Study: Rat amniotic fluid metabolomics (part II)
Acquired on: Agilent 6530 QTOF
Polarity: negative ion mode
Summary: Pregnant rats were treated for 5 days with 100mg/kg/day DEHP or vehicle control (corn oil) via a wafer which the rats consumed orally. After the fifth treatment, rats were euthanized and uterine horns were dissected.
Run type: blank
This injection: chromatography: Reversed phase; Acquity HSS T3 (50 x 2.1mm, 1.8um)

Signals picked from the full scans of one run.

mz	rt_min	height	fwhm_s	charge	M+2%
174.956	0.48	1.1e5	5	1	2
304.914	0.48	6.5e4	4	1	-
434.871	0.48	2.6e4	3	1	-
288.937	0.49	1.4e5	4	1	18
418.894	0.49	7.0e4	3	1	20
548.852	0.49	2.8e4	3	1	21
402.917	0.50	9.2e4	3	1	33
532.875	0.50	3.6e4	3	1	40
516.897	0.50	2.5e4	3	1	53
262.931	0.50	1.8e4	4	1	57
387.941	0.50	1.2e4	3	-	-
272.959	0.51	1.8e5	3	1	30
386.940	0.51	2.6e4	3	-	-
388.938	0.51	1.5e4	3	1	-
158.978	0.51	1.3e5	5	1	14
356.924	0.51	2.7e4	2	1	-
470.905	0.51	2.5e4	2	1	18
486.882	0.51	1.8e4	2	1	-
114.989	0.51	1.2e4	5	1	15
242.943	0.52	3.0e4	3	-	-
424.911	0.52	2.7e4	2	-	-
492.898	0.52	2.0e4	2	-	-
340.946	0.52	1.4e4	2	-	-
226.966	0.53	9.5e4	3	1	14
362.941	0.53	9.3e4	2	1	17
294.953	0.53	6.1e4	2	1	-
378.917	0.53	3.5e4	2	-	-
430.929	0.53	2.7e4	2	-	-
310.931	0.53	2.5e4	2	-	-
514.893	0.53	2.3e4	2	-	-
446.906	0.53	2.3e4	2	-	-
498.917	0.53	2.0e4	2	-	-
650.867	0.53	1.6e4	2	-	-
112.986	0.54	2.2e5	3	1	-
248.960	0.54	1.0e5	2	1	-
316.948	0.54	8.4e4	2	1	-
384.936	0.54	5.0e4	2	-	-
180.973	0.54	4.2e4	2	-	-
520.911	0.54	3.4e4	2	-	-
604.872	0.54	1.8e4	3	-	-
332.921	0.54	1.4e4	2	-	-
400.909	0.54	1.3e4	2	-	-
672.860	0.54	1.3e4	2	-	-
102.957	0.56	5.7e4	2	-	-
238.931	0.56	2.5e4	2	-	-
335.046	0.56	2.0e4	2	1	-
291.083	0.56	1.9e4	2	-	-
104.954	0.56	1.9e4	2	-	-
306.919	0.56	1.8e4	2	-	-
313.065	0.56	1.7e4	2	1	-
296.890	0.56	1.4e4	2	-	-
357.029	0.56	1.2e4	2	-	-
649.085	0.68	3.1e4	4	1	8
671.067	0.68	1.5e4	3	-	-
665.059	0.68	1.2e4	4	-	-
795.145	0.68	1.1e4	5	1	11
643.076	0.69	2.0e4	3	1	-
963.185	0.69	1.4e4	6	1	12
359.004	0.70	1.5e4	3	-	-
505.055	0.71	7.0e4	2	1	5
110.969	0.71	4.1e4	2	-	-
192.980	0.71	2.5e4	2	-	-
172.965	0.71	1.6e4	2	-	-
404.987	0.71	1.4e4	2	-	-
941.207	0.71	6.2e4	9	1	12
957.179	0.71	2.1e4	10	1	-
935.197	0.73	2.9e4	9	1	-
919.226	0.74	1.1e5	8	1	11
627.110	0.81	4.4e4	7	1	9
124.962	0.81	2.7e4	5	-	-
643.082	0.81	1.4e4	7	-	-
88.989	0.82	9.4e5	4	1	1
179.014	0.82	6.5e4	4	1	2
187.000	0.83	1.4e5	4	1	2
186.003	0.83	3.3e4	4	-	-
127.996	0.84	6.5e5	3	-	-
257.034	0.84	3.6e4	3	1	-
218.024	0.84	1.7e4	4	1	3
240.005	0.84	1.7e4	4	1	-
313.022	0.86	9.5e4	8	-	-
328.995	0.86	1.2e4	9	-	-
343.954	0.87	4.8e4	17	1	-
144.973	0.89	3.4e4	5	-	-
173.946	0.89	2.2e4	4	-	-
174.983	0.91	9.1e4	5	1	4
86.973	0.91	2.2e4	5	1	-
343.012	0.92	4.3e4	5	-	-
188.998	0.92	2.2e4	3	-	-
200.995	0.94	5.2e4	12	1	-
481.057	0.94	3.1e4	12	1	5
88.989	0.96	7.2e5	4	1	1
179.014	0.96	4.8e4	4	-	-
278.992	0.96	3.5e4	8	1	-
112.986	0.96	1.5e4	4	1	-
671.080	0.97	1.3e4	6	1	12
335.008	0.98	7.1e5	5	1	2
166.979	0.98	6.4e5	6	1	1
356.991	0.98	9.7e4	5	1	-
649.097	0.98	4.3e4	5	1	6
547.009	0.98	1.1e4	4	1	18
